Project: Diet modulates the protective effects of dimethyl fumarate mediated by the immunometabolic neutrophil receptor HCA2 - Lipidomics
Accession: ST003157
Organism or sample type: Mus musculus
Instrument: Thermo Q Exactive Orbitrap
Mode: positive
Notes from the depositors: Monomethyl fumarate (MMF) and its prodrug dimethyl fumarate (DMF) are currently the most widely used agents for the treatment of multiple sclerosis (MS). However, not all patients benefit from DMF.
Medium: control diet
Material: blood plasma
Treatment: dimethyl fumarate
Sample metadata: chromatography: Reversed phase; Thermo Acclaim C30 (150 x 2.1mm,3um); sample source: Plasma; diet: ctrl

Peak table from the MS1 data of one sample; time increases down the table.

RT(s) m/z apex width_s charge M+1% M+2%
866 1078.9729 8.9e6 13 1 77 32
866 531.4768 8.4e6 13 1 41 7
866 1083.9281 5.6e6 13 1 79 31
866 782.6048 4.7e6 15 1 51 15
866 535.4715 9.9e5 10 1 36 -
866 832.6203 7.5e5 15 1 67 -
866 492.4408 7.5e5 13 1 40 -
866 479.4088 6.3e5 13 1 34 -
866 685.5505 5.0e5 122 1 38 -
866 1099.9015 4.9e5 15 1 64 35
866 894.5561 3.8e5 10 1 50 -
866 744.5901 3.3e5 15 1 67 -
866 912.6044 3.2e5 12 - - -
866 962.5437 3.0e5 18 - - -
866 401.3408 2.9e5 13 - - -
866 704.5577 2.4e5 13 - - -
866 359.3296 2.4e5 10 - - -
868 663.4527 9.6e5 25 1 46 14
868 591.4941 9.3e5 14 1 38 -
868 576.5348 6.1e5 20 1 48 -
868 752.6391 4.3e5 16 1 37 -
868 756.5897 4.2e5 14 1 43 -
868 475.3785 3.2e5 13 - - -
868 524.3714 1.9e5 29 - - -
871 748.6209 6.4e6 30 1 49 12
871 986.7207 4.3e6 13 1 60 23
871 821.6499 4.2e6 23 - - -
871 889.6385 1.3e6 18 1 50 13
871 1484.9185 1.1e6 13 - - -
871 640.6236 8.2e5 11 1 43 -
871 957.6267 5.3e5 20 1 47 -
871 1486.9253 4.6e5 11 - - -
871 770.6483 3.5e5 11 1 52 -
871 1025.6138 3.0e5 22 1 49 -
871 622.6119 2.7e5 11 - - -
871 1030.6851 2.6e5 16 - - -
871 793.6351 2.5e5 11 - - -
871 1161.5853 2.3e5 18 - - -
871 1094.6035 2.1e5 8 - - -
874 577.5183 2.8e6 11 1 40 -
